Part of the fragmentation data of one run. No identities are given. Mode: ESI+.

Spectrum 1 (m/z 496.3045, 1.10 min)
peak	m/z	RelativeIntensity
1	496.3028	100.0
2	263.1285	67.6
3	397.2006	66.7
4	100.1135	26.4
5	119.0866	10.2
6	283.1812	9.2
7	479.3628	5.2
8	83.0843	4.6
9	283.1654	3.5
10	55.0568	2.9

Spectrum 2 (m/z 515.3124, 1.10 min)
peak	m/z	RelativeIntensity
1	515.3123	100.0
2	59.0624	12.4
3	100.1159	5.3
4	217.0152	3.9
5	195.0370	3.6
6	455.2470	2.8
7	321.2417	2.4
8	416.1967	2.0
9	416.2189	2.0
10	237.0771	1.7

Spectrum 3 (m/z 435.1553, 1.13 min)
peak	m/z	RelativeIntensity
1	435.1572	100.0
2	305.1368	32.6
3	193.0113	19.5
4	323.1487	3.9
5	374.9998	3.1
6	355.2757	2.4
7	295.1831	1.4
8	374.9140	1.4
9	314.9919	1.3

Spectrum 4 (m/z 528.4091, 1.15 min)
peak	m/z	RelativeIntensity
1	528.4075	100.0
2	511.3960	33.7
3	493.3882	13.2
4	371.2259	9.5
5	133.0862	6.5
6	475.3786	6.2
7	177.1118	4.6
8	89.0619	4.1
9	457.3614	3.8
10	229.2159	3.4

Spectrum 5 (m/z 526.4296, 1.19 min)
peak	m/z	RelativeIntensity
1	385.2715	100.0
2	526.4273	93.4
3	327.2017	42.2
4	509.4024	19.5
5	133.0853	14.4
6	509.3871	12.6
7	473.3531	10.5
8	491.3745	7.2
9	473.3900	6.6
10	89.0612	6.4

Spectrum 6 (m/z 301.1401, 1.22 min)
peak	m/z	RelativeIntensity
1	301.1392	100.0
2	165.9788	16.1
3	180.9766	10.6
4	240.9900	2.2
5	188.9964	2.0
6	166.9802	1.5
7	284.2299	1.4
8	240.9977	1.3
9	109.0087	1.2
10	166.9965	1.1

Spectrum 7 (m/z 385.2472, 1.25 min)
peak	m/z	RelativeIntensity
1	385.2437	100.0
2	59.0628	62.3
3	265.1442	14.4
4	324.9540	12.8
5	350.2845	9.9
6	350.3123	6.6

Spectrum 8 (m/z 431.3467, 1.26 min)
peak	m/z	RelativeIntensity
1	431.3482	100.0
2	59.0632	57.9
3	237.0845	14.9
4	195.0350	13.0
5	116.9681	3.5

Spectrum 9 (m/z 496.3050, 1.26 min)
peak	m/z	RelativeIntensity
1	100.1124	100.0
2	397.2012	95.1
3	184.0748	53.5
4	263.1280	47.0
5	283.1736	45.0
6	461.3581	38.3
7	185.0834	18.2
8	133.0864	15.4
9	217.0224	13.1
10	55.0556	9.9

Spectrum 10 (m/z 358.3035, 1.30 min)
peak	m/z	RelativeIntensity
1	341.0911	100.0
2	207.1019	84.4
3	256.9635	60.7
4	133.0650	36.3
5	341.1794	14.5
6	340.2943	11.4
7	274.9753	9.7
8	214.9584	8.5
9	248.2448	6.4
10	266.2621	5.7

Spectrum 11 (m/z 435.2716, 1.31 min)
peak	m/z	RelativeIntensity
1	305.1363	100.0
2	193.0120	73.1
3	323.1505	17.6
4	211.0140	7.5
5	314.9860	5.5
6	435.2673	4.8

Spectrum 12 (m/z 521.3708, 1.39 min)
peak	m/z	RelativeIntensity
1	184.0728	100.0
2	503.3301	45.7
3	185.0758	26.8
4	104.1073	22.6
5	125.0009	8.0
6	105.1103	5.4
7	86.0979	5.1

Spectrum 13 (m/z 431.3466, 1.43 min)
peak	m/z	RelativeIntensity
1	431.3478	100.0
2	59.0631	72.3
3	237.0817	15.6
4	195.0363	10.0
5	116.9671	3.0

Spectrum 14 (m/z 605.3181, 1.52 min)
peak	m/z	RelativeIntensity
1	605.3198	100.0
2	217.0189	22.1
3	317.1774	21.4
4	411.0467	18.1
5	545.3760	8.6
6	411.0925	8.3
7	547.3522	8.2
8	59.0634	6.4
9	195.0366	4.1
10	425.1475	3.7

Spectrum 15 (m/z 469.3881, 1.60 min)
peak	m/z	RelativeIntensity
1	469.3887	100.0
2	415.3557	83.6
3	433.3624	71.4
4	291.2313	22.9
5	367.3533	13.7
6	349.1661	11.0
7	327.2593	10.3
8	451.3709	8.6
9	397.3427	8.6
10	391.3574	7.6

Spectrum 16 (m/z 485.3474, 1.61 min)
peak	m/z	RelativeIntensity
1	485.3420	100.0
2	359.2017	24.8
3	443.1632	13.8
4	425.1427	13.5
5	261.1166	12.6
6	291.0921	11.5
7	263.1221	9.9
8	432.3657	8.5
9	468.3690	8.4
10	247.2082	8.0

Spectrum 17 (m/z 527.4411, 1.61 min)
peak	m/z	RelativeIntensity
1	59.0645	100.0
2	327.2014	87.9
3	328.2076	67.5
4	484.2585	32.2
5	327.2136	26.4
6	133.0811	19.4
7	486.2848	19.3
8	483.1673	19.3
9	385.2719	17.2
10	469.3887	15.8

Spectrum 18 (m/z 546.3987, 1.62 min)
peak	m/z	RelativeIntensity
1	184.0728	100.0
2	529.3708	80.8
3	528.3422	37.1
4	104.1076	20.5
5	403.2312	17.4
6	291.2314	14.5
7	133.0855	7.9
8	247.2048	7.8
9	165.0912	5.4
10	125.0001	5.1

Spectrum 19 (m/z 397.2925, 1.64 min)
peak	m/z	RelativeIntensity
1	397.2929	100.0
2	271.1494	64.5
3	207.0987	19.4
4	121.0631	11.2
5	149.0222	10.1
6	263.1194	9.7
7	135.0797	9.6
8	133.0593	9.6
9	89.0584	9.2
10	177.1119	9.0

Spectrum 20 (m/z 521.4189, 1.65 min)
peak	m/z	RelativeIntensity
1	195.0352	100.0
2	184.0717	47.1
3	462.2509	15.6
4	503.3339	14.9
5	104.1066	11.5
6	185.0777	10.6
7	503.4041	10.2
8	223.1781	7.7
9	116.9666	7.5
10	105.1116	6.2

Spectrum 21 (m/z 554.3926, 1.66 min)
peak	m/z	RelativeIntensity
1	496.3384	100.0
2	184.0724	13.6
3	554.3889	10.7
4	478.3276	7.7

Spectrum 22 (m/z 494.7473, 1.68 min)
peak	m/z	RelativeIntensity
1	435.1611	100.0
2	300.2931	41.5
3	473.2700	37.9
4	239.2363	27.0
5	183.0451	26.5
6	229.0008	26.4
7	435.1484	18.2
8	184.0755	11.8
9	165.0350	11.2
10	375.1794	8.4

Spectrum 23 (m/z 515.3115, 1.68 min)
peak	m/z	RelativeIntensity
1	515.3128	100.0
2	478.3251	15.8
3	104.1081	13.0
4	485.7785	7.9
5	313.2776	5.1
6	431.1929	3.8
7	419.1745	3.8
8	162.9462	3.1
9	478.2789	2.9
10	295.1968	2.0

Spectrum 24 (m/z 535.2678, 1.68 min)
peak	m/z	RelativeIntensity
1	476.2260	100.0
2	59.0624	44.6
3	459.2532	42.5
4	475.2186	30.3
5	104.1071	25.3
6	479.2615	17.4
7	459.2281	12.8
8	105.1073	11.8
9	414.9377	8.1
10	162.9453	4.9

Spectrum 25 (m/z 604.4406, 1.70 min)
peak	m/z	RelativeIntensity
1	604.4362	100.0
2	546.3531	42.6
3	587.4083	15.8
4	519.3223	9.0
5	587.4332	7.3
6	305.2462	5.0
7	184.0726	4.6
8	447.2652	4.5
9	133.0851	2.9
10	261.2175	2.7

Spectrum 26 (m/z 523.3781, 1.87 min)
peak	m/z	RelativeIntensity
1	184.0737	100.0
2	505.3476	51.4
3	185.0771	28.7
4	104.1081	23.6
5	124.9999	6.5
6	340.2935	6.0
7	105.1108	5.8
8	86.0977	4.6

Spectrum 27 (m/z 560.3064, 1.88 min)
peak	m/z	RelativeIntensity
1	560.3080	100.0
2	501.2353	18.6
3	543.3946	14.8
4	504.2734	6.3
5	104.1091	4.3
6	305.2472	4.0
7	321.2101	3.3
8	403.2300	2.8
9	501.2096	2.8
10	445.2008	2.7

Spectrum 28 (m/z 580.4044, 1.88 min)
peak	m/z	RelativeIntensity
1	522.3548	100.0
2	580.4061	12.9
3	184.0734	10.2
4	504.3468	5.7

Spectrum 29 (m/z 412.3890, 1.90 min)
peak	m/z	RelativeIntensity
1	412.3908	100.0
2	59.0623	90.5
3	217.0173	68.2
4	218.0192	52.7
5	232.9838	19.9
6	352.0401	12.9
7	293.0002	8.6
8	250.9957	8.6
9	100.1152	8.4
10	149.0282	5.9

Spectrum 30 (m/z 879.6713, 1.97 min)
peak	m/z	RelativeIntensity
1	599.4331	100.0
2	319.1949	61.9
3	879.6677	13.3
4	337.2047	8.4

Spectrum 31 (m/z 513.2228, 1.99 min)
peak	m/z	RelativeIntensity
1	513.2231	100.0
2	232.9836	27.4
3	319.1937	19.0
4	195.0362	5.9
5	495.3501	5.6
6	250.9917	5.4
7	148.8877	3.9
8	442.3637	2.9
9	496.3956	2.9
10	186.0774	2.1

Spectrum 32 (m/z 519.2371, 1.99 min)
peak	m/z	RelativeIntensity
1	325.2105	100.0
2	239.0005	86.6
3	519.2392	68.5
4	217.0171	45.7
5	460.2552	26.8
6	401.1988	7.9
7	146.9861	4.8

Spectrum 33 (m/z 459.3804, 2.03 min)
peak	m/z	RelativeIntensity
1	459.3788	100.0
2	59.0636	36.2
3	401.1948	12.4
4	217.0153	7.1
5	195.0359	4.5
6	338.9730	4.5
7	265.1088	3.8
8	442.3313	2.4
9	319.2134	1.6

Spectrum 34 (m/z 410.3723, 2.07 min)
peak	m/z	RelativeIntensity
1	410.3727	100.0
2	59.0625	45.8
3	149.0243	25.5
4	393.2335	7.7
5	375.2549	4.3
6	167.0313	4.0
7	279.1619	4.0
8	113.1344	3.0
9	352.3254	2.8
10	369.2186	2.6

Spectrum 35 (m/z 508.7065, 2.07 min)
peak	m/z	RelativeIntensity
1	491.2830	100.0
2	473.3509	32.7
3	184.0749	19.9
4	251.1983	19.9
5	135.1212	11.7
6	104.1106	5.1

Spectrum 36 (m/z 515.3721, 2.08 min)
peak	m/z	RelativeIntensity
1	327.2937	100.0
2	184.0709	82.5
3	265.1813	81.0
4	510.3612	74.9
5	166.0567	57.0
6	480.4173	48.5
7	125.0075	37.1
8	492.3532	36.8
9	247.1589	34.8
10	235.0771	25.4

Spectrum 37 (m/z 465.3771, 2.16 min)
peak	m/z	RelativeIntensity
1	465.3705	100.0
2	283.1747	67.4
3	133.0862	31.7
4	448.2227	29.8
5	412.3305	21.1
6	448.2454	18.8
7	59.0628	17.1
8	357.0673	16.8
9	448.1204	15.7
10	448.3564	15.7

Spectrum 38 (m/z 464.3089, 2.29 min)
peak	m/z	RelativeIntensity
1	464.3103	100.0
2	292.2989	23.2
3	310.3080	16.5
4	446.3026	11.2
5	447.3357	7.2
6	429.3336	5.2
7	171.1371	4.7
8	390.2772	4.1
9	345.2155	3.3
10	431.0770	2.9

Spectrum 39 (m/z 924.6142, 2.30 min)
peak	m/z	RelativeIntensity
1	394.3504	100.0
2	377.3236	74.6
3	195.1229	36.2
4	411.0435	28.9
5	924.6096	11.4
6	217.0148	10.9
7	412.0455	10.3
8	412.0281	4.9
9	668.2629	4.7

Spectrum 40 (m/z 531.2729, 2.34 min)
peak	m/z	RelativeIntensity
1	531.2711	100.0
2	119.0857	43.8
3	133.0651	11.6
4	307.1125	6.3
5	397.1955	5.9
6	235.1477	3.9
7	263.1285	3.6
8	490.2202	2.5
9	117.0693	2.4
10	411.1733	2.1

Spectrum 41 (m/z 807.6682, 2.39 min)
peak	m/z	RelativeIntensity
1	551.4310	100.0
2	295.1940	53.0
3	491.2344	19.6
4	613.4393	19.5
5	490.2286	18.6
6	747.4580	16.1
7	489.2220	15.1
8	569.4342	14.4
9	491.2121	12.6
10	490.2130	8.7

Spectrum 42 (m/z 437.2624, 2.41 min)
peak	m/z	RelativeIntensity
1	377.1962	100.0
2	295.1927	53.1
3	59.0625	28.1
4	357.2970	18.9
5	420.2954	14.6
6	265.2512	12.3
7	256.9659	12.1
8	395.2060	12.0
9	339.2907	11.0
10	355.2043	8.3

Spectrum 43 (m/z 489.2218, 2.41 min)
peak	m/z	RelativeIntensity
1	489.2204	100.0
2	232.9839	22.4
3	195.0373	13.4
4	250.9898	5.7
5	148.8899	5.5
6	146.8754	3.0
7	429.0042	2.9
8	392.3642	2.8
9	59.0625	2.6
10	209.1126	2.3

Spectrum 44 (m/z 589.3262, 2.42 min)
peak	m/z	RelativeIntensity
1	589.3248	100.0
2	59.0629	12.9
3	395.0721	1.1
4	531.2773	0.7
5	531.2993	0.5

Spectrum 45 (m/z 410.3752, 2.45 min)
peak	m/z	RelativeIntensity
1	410.3724	100.0
2	149.0238	73.4
3	59.0628	50.7
4	393.2259	15.6
5	261.1559	10.0
6	393.2126	9.1
7	217.0202	8.6
8	167.0304	8.3
9	279.1588	7.3
10	393.3541	7.2

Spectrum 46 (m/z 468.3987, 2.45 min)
peak	m/z	RelativeIntensity
1	415.3580	100.0
2	433.3672	92.8
3	283.1752	57.8
4	451.3682	44.6
5	405.3682	17.2
6	397.3432	14.2
7	89.0630	14.2
8	237.1451	8.8
9	343.2638	7.9
10	306.0101	7.5

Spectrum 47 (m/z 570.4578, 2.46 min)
peak	m/z	RelativeIntensity
1	570.4556	100.0
2	371.2259	31.7
3	177.1109	6.1
4	376.3021	4.2
5	553.4319	4.1
6	535.4583	3.9
7	89.0615	3.5
8	133.0834	3.0
9	428.9788	3.0
10	568.6270	2.2

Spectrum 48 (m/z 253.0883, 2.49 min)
peak	m/z	RelativeIntensity
1	195.0366	100.0
2	116.9682	67.0
3	59.0635	40.2
4	253.0908	10.9
5	134.9791	8.0

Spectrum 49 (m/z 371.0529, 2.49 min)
peak	m/z	RelativeIntensity
1	371.0579	100.0
2	195.0379	93.6
3	116.9670	61.3
4	329.0018	39.3
5	355.0830	24.9
6	59.0630	20.0
7	268.2605	19.4
8	353.0514	13.3
9	134.9793	12.3
10	295.0124	12.1

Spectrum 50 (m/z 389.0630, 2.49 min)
peak	m/z	RelativeIntensity
1	195.0358	100.0
2	116.9683	28.1
3	371.0546	24.2

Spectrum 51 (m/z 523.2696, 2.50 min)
peak	m/z	RelativeIntensity
1	523.2665	100.0
2	403.2099	87.8
3	505.4032	36.1
4	463.2324	29.2
5	487.4049	16.3
6	184.0732	15.1
7	59.0627	9.2
8	345.2822	9.2
9	349.3103	6.9
10	104.1115	5.0

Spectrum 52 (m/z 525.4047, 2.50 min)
peak	m/z	RelativeIntensity
1	184.0734	100.0
2	507.3625	51.2
3	185.0764	29.1
4	104.1078	22.5
5	342.3081	6.7
6	125.0000	6.3
7	105.1113	6.1
8	523.6965	4.2
9	86.0977	4.0

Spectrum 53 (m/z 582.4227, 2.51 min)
peak	m/z	RelativeIntensity
1	524.3710	100.0
2	184.0738	12.8
3	582.4252	11.2
4	506.3584	6.6
5	300.2899	5.7

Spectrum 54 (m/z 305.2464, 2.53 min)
peak	m/z	RelativeIntensity
1	305.2460	100.0
2	113.0614	18.2
3	111.0937	12.0
4	287.2427	9.1
5	114.0642	7.8
6	151.1026	3.3
7	69.0394	2.2
8	259.1276	2.2
9	114.0760	1.4
10	111.1224	1.4

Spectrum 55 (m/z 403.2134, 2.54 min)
peak	m/z	RelativeIntensity
1	403.2118	100.0
2	321.2121	18.1
3	343.2047	11.2
4	217.0141	2.4
5	385.2998	1.6

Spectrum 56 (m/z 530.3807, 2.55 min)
peak	m/z	RelativeIntensity
1	530.3768	100.0
2	471.3036	36.0
3	427.2802	6.9
4	341.3018	5.1
5	347.3139	4.2
6	104.1074	3.7
7	336.2172	3.2
8	341.3168	3.0
9	161.0179	1.9
10	489.1794	1.9

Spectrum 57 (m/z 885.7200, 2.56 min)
peak	m/z	RelativeIntensity
1	603.4634	100.0
2	321.2094	50.3
3	885.7166	17.8
4	339.2212	7.2

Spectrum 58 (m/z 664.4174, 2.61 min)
peak	m/z	RelativeIntensity
1	604.4684	100.0
2	321.2094	63.6
3	322.2138	60.9
4	339.2211	11.9
5	603.4719	6.6
6	340.2245	6.6
7	382.2527	4.8
8	382.2336	4.1
9	184.0708	4.1

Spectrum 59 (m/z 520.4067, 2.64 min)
peak	m/z	RelativeIntensity
1	520.4114	100.0
2	503.4081	49.3
3	503.3083	39.7
4	479.1934	34.8
5	184.0764	22.8
6	467.3927	15.3
7	457.3537	15.1
8	459.2233	11.4
9	195.0374	11.1
10	236.9823	10.9

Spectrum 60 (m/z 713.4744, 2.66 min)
peak	m/z	RelativeIntensity
1	713.4669	100.0
2	653.4799	61.6
3	637.3054	60.3
4	654.3238	45.7
5	431.0202	39.1
6	371.2373	29.0
7	638.3277	22.8
8	581.2316	18.2
9	519.3945	17.2
10	638.2932	11.4

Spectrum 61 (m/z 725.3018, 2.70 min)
peak	m/z	RelativeIntensity
1	195.0349	100.0
2	725.3024	50.3
3	637.3010	30.4
4	88.0777	12.0
5	441.9865	11.8
6	116.9671	10.9
7	581.2499	7.8
8	695.3134	6.1
9	638.3170	5.3

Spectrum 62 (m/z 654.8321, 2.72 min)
peak	m/z	RelativeIntensity
1	637.3026	100.0
2	638.3077	59.5
3	581.2410	58.3
4	582.2448	22.8
5	525.1792	17.6
6	337.0236	6.3
7	393.0867	6.1
8	526.1801	5.0

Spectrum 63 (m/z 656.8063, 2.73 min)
peak	m/z	RelativeIntensity
1	639.3091	100.0
2	583.2476	44.0
3	637.3030	34.6
4	640.3094	17.5
5	581.2373	13.3
6	582.2427	10.6
7	656.8030	8.9
8	527.1843	8.6
9	584.2479	6.1
10	526.1840	4.6

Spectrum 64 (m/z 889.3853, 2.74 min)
peak	m/z	RelativeIntensity
1	253.0888	100.0
2	195.0354	26.1
3	695.3573	26.0
4	889.3859	24.2
5	59.0629	7.4

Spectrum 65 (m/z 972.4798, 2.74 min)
peak	m/z	RelativeIntensity
1	637.3033	100.0
2	654.3309	21.9
3	581.2407	14.4
4	972.4799	14.1

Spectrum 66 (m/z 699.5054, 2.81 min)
peak	m/z	RelativeIntensity
1	699.5035	100.0
2	295.1921	37.9
3	625.4672	36.3
4	639.4829	34.9
5	369.2351	29.2
6	607.4613	26.6
7	387.2405	23.4
8	429.2521	11.8
9	313.2057	7.9
10	461.2775	4.6

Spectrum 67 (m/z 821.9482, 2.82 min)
peak	m/z	RelativeIntensity
1	659.2810	100.0
2	637.3055	90.6
3	656.8038	26.5
4	654.3241	25.4
5	638.3081	16.2
6	581.2414	12.4
7	821.9574	8.6
8	761.5444	7.9
9	353.2625	6.3
10	648.2872	4.6

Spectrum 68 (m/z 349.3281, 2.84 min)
peak	m/z	RelativeIntensity
1	314.2772	100.0
2	332.2883	51.6
3	240.2395	23.8
4	239.2373	5.1
5	258.2518	4.9
6	57.0724	4.2

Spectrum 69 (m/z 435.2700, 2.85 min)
peak	m/z	RelativeIntensity
1	353.2664	100.0
2	435.2653	22.9
3	375.2462	21.7
4	104.9933	11.5
5	314.9825	6.1
6	301.2116	4.8

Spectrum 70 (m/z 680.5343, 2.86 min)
peak	m/z	RelativeIntensity
1	332.2851	100.0
2	314.2743	61.3
3	515.3956	60.5
4	313.2764	50.5
5	350.2591	47.9
6	333.2867	45.2
7	331.2806	40.7
8	680.5311	36.9
9	348.3051	34.2
10	349.3073	33.7

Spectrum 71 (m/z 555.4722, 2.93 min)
peak	m/z	RelativeIntensity
1	555.4720	100.0
2	356.0712	59.0
3	372.0975	58.8
4	59.0626	54.8
5	451.2296	41.7
6	371.0983	25.5
7	281.0476	24.1
8	224.0631	16.7
9	267.0076	12.5
10	223.0585	11.9

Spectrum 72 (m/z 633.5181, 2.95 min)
peak	m/z	RelativeIntensity
1	633.5186	100.0
2	59.0633	12.8
3	195.0371	8.0
4	571.2105	6.7
5	353.1898	5.0
6	595.4056	4.5
7	534.2845	2.9
8	335.1829	1.9
9	103.0834	1.9
10	598.4348	1.5

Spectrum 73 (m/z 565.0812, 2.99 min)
peak	m/z	RelativeIntensity
1	371.0543	100.0
2	195.0364	22.5
3	329.0062	10.7
4	565.0846	8.3
5	310.9956	4.3

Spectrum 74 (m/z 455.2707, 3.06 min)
peak	m/z	RelativeIntensity
1	321.2091	100.0
2	455.2652	56.7
3	395.2447	26.2
4	335.2220	21.8
5	339.2255	9.8

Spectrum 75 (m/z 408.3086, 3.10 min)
peak	m/z	RelativeIntensity
1	250.1764	100.0
2	408.3071	76.2
3	221.1743	63.4
4	266.1716	36.5
5	362.3007	24.8
6	406.2913	21.1
7	81.0189	10.3
8	178.1200	8.3
9	391.3391	7.8
10	206.1491	7.7

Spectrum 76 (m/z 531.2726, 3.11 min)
peak	m/z	RelativeIntensity
1	531.2721	100.0
2	119.0854	51.2
3	397.2007	10.2
4	133.0647	9.7
5	263.1264	8.7
6	411.1811	6.5
7	307.1175	4.2
8	235.1451	2.5

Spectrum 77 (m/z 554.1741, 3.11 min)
peak	m/z	RelativeIntensity
1	371.0997	100.0
2	355.0698	75.0
3	223.0638	25.2
4	281.0519	25.1
5	266.9989	22.1
6	554.1810	16.9
7	207.0304	9.5
8	537.1488	8.3
9	420.1787	5.1

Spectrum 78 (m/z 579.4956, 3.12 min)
peak	m/z	RelativeIntensity
1	561.4859	100.0
2	543.4683	21.6
3	324.3254	20.0
4	185.1131	15.8
5	59.0631	14.4
6	385.2227	13.7
7	561.3240	13.2
8	525.4535	10.6
9	543.4808	9.7
10	177.1622	7.4

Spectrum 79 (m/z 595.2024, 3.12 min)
peak	m/z	RelativeIntensity
1	595.1989	100.0
2	560.4730	69.8
3	578.4847	36.1
4	59.0623	34.9
5	401.1914	31.1
6	559.4729	26.7
7	542.4595	13.9
8	577.4738	11.0
9	414.9488	9.5
10	321.1993	6.7

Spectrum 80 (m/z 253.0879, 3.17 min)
peak	m/z	RelativeIntensity
1	195.0365	100.0
2	116.9685	65.5
3	59.0635	34.0
4	253.0917	8.9
5	134.9789	6.0

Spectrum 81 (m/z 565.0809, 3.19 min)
peak	m/z	RelativeIntensity
1	371.0540	100.0
2	195.0351	25.9
3	329.0062	13.1
4	565.0754	6.8
5	116.9679	4.3

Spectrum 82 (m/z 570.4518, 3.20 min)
peak	m/z	RelativeIntensity
1	570.4527	100.0
2	371.2288	40.2
3	535.4637	38.2
4	499.4440	21.3
5	517.4689	19.2
6	553.4340	12.9
7	89.0662	9.5
8	133.0883	9.2
9	517.4451	7.3
10	553.4789	6.1

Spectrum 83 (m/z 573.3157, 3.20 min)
peak	m/z	RelativeIntensity
1	573.3089	100.0
2	217.0193	70.9
3	161.1328	59.9
4	195.0369	35.2
5	379.2868	16.8
6	133.1031	16.6
7	379.2769	12.6
8	411.0378	11.7
9	411.1838	11.7
10	133.0636	11.6

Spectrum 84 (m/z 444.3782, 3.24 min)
peak	m/z	RelativeIntensity
1	324.2295	100.0
2	444.3789	93.5
3	384.2547	62.5
4	310.2132	59.6
5	59.0628	44.7
6	323.2256	33.3
7	342.2413	26.0
8	309.2082	20.6
9	100.1128	16.4
10	328.2231	13.4

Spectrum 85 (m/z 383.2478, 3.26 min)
peak	m/z	RelativeIntensity
1	323.2257	100.0
2	341.2371	13.9

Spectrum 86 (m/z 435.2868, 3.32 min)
peak	m/z	RelativeIntensity
1	435.2839	100.0
2	127.0166	14.8
3	109.0058	8.5
4	195.0378	6.4
5	165.0306	5.9
6	183.0463	5.3
7	217.0350	4.7
8	382.3048	4.6
9	165.0248	3.5
10	418.3636	3.2

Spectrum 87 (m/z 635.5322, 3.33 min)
peak	m/z	RelativeIntensity
1	635.5330	100.0
2	329.2431	22.0
3	59.0627	15.3
4	517.2550	14.8
5	355.2102	5.1
6	575.3116	4.6
7	351.1980	4.2
8	232.9800	4.1
9	237.0881	3.9
10	399.3022	2.6

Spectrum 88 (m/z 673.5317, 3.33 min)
peak	m/z	RelativeIntensity
1	329.2426	100.0
2	673.5309	52.9
3	367.2851	22.2
4	613.5054	5.7
5	389.2720	4.9

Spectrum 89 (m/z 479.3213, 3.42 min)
peak	m/z	RelativeIntensity
1	479.3199	100.0
2	59.0625	33.7
3	195.0362	7.7
4	425.3581	5.7
5	88.0769	5.2

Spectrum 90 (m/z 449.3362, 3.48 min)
peak	m/z	RelativeIntensity
1	59.0628	100.0
2	449.3382	98.9
3	414.3211	46.7
4	432.3258	11.0
5	195.0374	9.0
6	367.2815	8.7
7	349.2431	8.5
8	272.9734	7.5
9	414.3500	4.6

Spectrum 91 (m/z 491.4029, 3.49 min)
peak	m/z	RelativeIntensity
1	491.4022	100.0
2	431.2477	82.8
3	59.0630	58.9
4	379.1821	30.7
5	409.2936	11.4
6	323.1183	6.1
7	435.2240	4.7

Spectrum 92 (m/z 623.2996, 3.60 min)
peak	m/z	RelativeIntensity
1	623.2979	100.0
2	371.0535	23.9
3	59.0633	7.9
4	561.2628	6.8
5	329.0082	5.0
6	487.2148	4.4
7	621.3099	4.0
8	565.0880	3.9
9	195.0341	3.8
10	429.1035	2.9

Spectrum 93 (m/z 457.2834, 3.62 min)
peak	m/z	RelativeIntensity
1	323.2245	100.0
2	457.2812	72.9
3	341.2365	15.6
4	397.2637	11.8

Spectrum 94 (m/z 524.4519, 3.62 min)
peak	m/z	RelativeIntensity
1	524.4460	100.0
2	507.4239	95.6
3	184.0742	22.0
4	133.0877	16.1
5	506.3537	12.9
6	283.1750	11.2
7	506.3997	8.6
8	177.1143	7.6
9	89.0593	6.7
10	341.3056	5.3

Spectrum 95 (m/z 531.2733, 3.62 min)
peak	m/z	RelativeIntensity
1	531.2765	100.0
2	119.0864	51.3
3	397.1965	23.8
4	337.1504	7.7
5	427.0164	6.5
6	133.0638	5.5
7	263.1264	5.1

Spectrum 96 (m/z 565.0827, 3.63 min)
peak	m/z	RelativeIntensity
1	371.0530	100.0
2	195.0347	31.7
3	329.0077	15.2
4	565.0813	11.8
5	310.9960	7.4

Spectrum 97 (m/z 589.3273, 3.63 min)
peak	m/z	RelativeIntensity
1	589.3254	100.0
2	395.0721	17.3
3	59.0629	15.0
4	201.0448	7.9
5	427.0074	3.0
6	445.0309	2.1
7	531.2576	1.3
8	195.0360	1.1
9	457.2825	0.9
10	140.9862	0.8

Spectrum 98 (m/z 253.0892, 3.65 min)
peak	m/z	RelativeIntensity
1	195.0355	100.0
2	116.9683	73.8
3	59.0631	48.1
4	253.0898	11.0
5	134.9775	5.4

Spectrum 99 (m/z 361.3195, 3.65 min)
peak	m/z	RelativeIntensity
1	343.3128	100.0
2	163.0746	77.5
3	269.2807	53.1
4	268.2722	35.4
5	164.0780	27.6
6	361.3196	23.9
7	57.0729	21.7
8	154.9275	17.9
9	240.9932	16.8
10	198.9546	15.2

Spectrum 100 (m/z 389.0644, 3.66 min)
peak	m/z	RelativeIntensity
1	195.0360	100.0
2	116.9684	28.8
3	371.0548	21.3
4	389.0660	6.8
5	134.9794	4.0

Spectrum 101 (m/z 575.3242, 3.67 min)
peak	m/z	RelativeIntensity
1	217.0178	100.0
2	575.3179	22.0
3	381.2951	6.7
4	558.4556	6.7

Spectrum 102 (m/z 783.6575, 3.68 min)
peak	m/z	RelativeIntensity
1	783.6624	100.0
2	59.0632	7.7
3	425.3271	4.6
4	723.5558	4.3
5	589.3311	3.9
6	195.0408	3.4
7	184.0682	3.3
8	395.0769	3.2
9	381.2845	3.1

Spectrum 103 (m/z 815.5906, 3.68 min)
peak	m/z	RelativeIntensity
1	457.2823	100.0
2	815.5867	92.3
3	755.5689	36.2
4	323.2253	22.8
5	681.5331	9.3
6	397.2593	9.1
7	663.5259	9.1
8	415.2730	6.4

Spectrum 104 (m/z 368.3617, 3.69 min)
peak	m/z	RelativeIntensity
1	59.0632	100.0
2	333.2845	32.6
3	368.3640	30.8
4	351.2794	13.9
5	149.0310	9.1

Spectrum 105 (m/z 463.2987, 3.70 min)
peak	m/z	RelativeIntensity
1	381.2993	100.0
2	463.3015	34.3
3	403.2799	20.9
4	329.2491	11.0
5	104.9922	6.8
6	403.2593	5.4

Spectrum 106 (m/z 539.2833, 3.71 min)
peak	m/z	RelativeIntensity
1	479.2626	100.0
2	539.2808	29.0
3	405.2294	26.7
4	213.0020	5.8
5	381.2962	5.0
6	497.2881	4.7

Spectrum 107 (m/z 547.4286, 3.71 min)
peak	m/z	RelativeIntensity
1	547.4343	100.0
2	513.3632	47.1
3	530.4356	39.9
4	59.0636	35.5
5	530.3715	31.9
6	487.2027	30.6
7	513.3367	26.2
8	443.2661	14.6
9	195.0309	14.5
10	397.2567	13.8

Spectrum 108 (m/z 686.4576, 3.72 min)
peak	m/z	RelativeIntensity
1	686.4584	100.0
2	445.1825	70.2
3	279.1212	23.2
4	501.2455	18.1
5	310.3184	8.7
6	311.3180	6.2
7	431.0907	6.2
8	557.3203	6.0
9	429.0800	4.4
10	219.1774	3.1

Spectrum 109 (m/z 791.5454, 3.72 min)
peak	m/z	RelativeIntensity
1	791.5435	100.0
2	755.5650	27.5
3	681.5312	17.6
4	323.2240	16.2
5	663.5205	12.6
6	415.2742	9.5
7	397.2607	8.7
8	433.2344	7.0
9	341.2338	3.5
10	489.3047	1.8

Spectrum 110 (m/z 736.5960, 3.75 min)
peak	m/z	RelativeIntensity
1	557.4413	100.0
2	378.2887	95.2
3	360.3176	69.1
4	342.3064	47.3
5	359.3148	44.3
6	361.3213	42.6
7	377.3433	39.4
8	341.3039	34.0
9	343.3096	26.5
10	378.3471	25.4

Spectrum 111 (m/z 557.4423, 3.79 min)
peak	m/z	RelativeIntensity
1	378.2878	100.0
2	557.4408	80.2
3	323.2246	22.8
4	415.2695	9.9
5	245.1587	9.3
6	223.0487	4.9

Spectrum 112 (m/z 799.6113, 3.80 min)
peak	m/z	RelativeIntensity
1	441.3037	100.0
2	739.5903	71.7
3	799.6080	46.1
4	665.5546	21.3
5	747.6013	9.6
6	399.2930	8.6
7	175.0450	6.4
8	647.5328	6.1

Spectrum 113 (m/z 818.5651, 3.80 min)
peak	m/z	RelativeIntensity
1	818.5645	100.0
2	460.2570	56.7
3	323.2246	11.8
4	755.5693	4.8
5	397.2602	4.2
6	756.5754	2.9
7	341.2351	2.6

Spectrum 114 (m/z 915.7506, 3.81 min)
peak	m/z	RelativeIntensity
1	557.4410	100.0
2	378.2877	50.3
3	736.5926	28.6
4	557.9424	4.2

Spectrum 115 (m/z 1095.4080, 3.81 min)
peak	m/z	RelativeIntensity
1	557.9439	100.0
2	557.4417	97.6
3	737.0931	35.0
4	378.2885	33.3
5	378.7952	16.5
6	736.5929	15.2
7	916.2435	8.8
8	915.7352	5.4

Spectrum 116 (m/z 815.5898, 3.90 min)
peak	m/z	RelativeIntensity
1	815.5878	100.0
2	457.2836	68.6
3	755.5694	27.4
4	323.2285	21.0
5	681.5350	6.9
6	663.5154	6.4
7	397.2640	4.8
8	415.2762	4.5
9	341.2365	3.9

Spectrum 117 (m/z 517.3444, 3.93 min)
peak	m/z	RelativeIntensity
1	457.2827	100.0
2	323.2260	63.5
3	517.3492	41.3
4	341.2352	12.3
5	397.2613	10.8
6	458.2845	4.8
7	455.2219	4.0

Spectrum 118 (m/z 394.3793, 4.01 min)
peak	m/z	RelativeIntensity
1	59.0630	100.0
2	394.3829	52.2
3	293.0046	22.1
4	195.1219	14.5
5	232.9840	14.3
6	148.8932	8.0
7	377.3248	6.4
8	377.3398	5.0
9	133.0831	4.2
10	334.0263	4.0

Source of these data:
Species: Homo sapiens
Clinical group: bipolar disorder (type I)
Material: fasted plasma
Method: positive mode QTOF
Data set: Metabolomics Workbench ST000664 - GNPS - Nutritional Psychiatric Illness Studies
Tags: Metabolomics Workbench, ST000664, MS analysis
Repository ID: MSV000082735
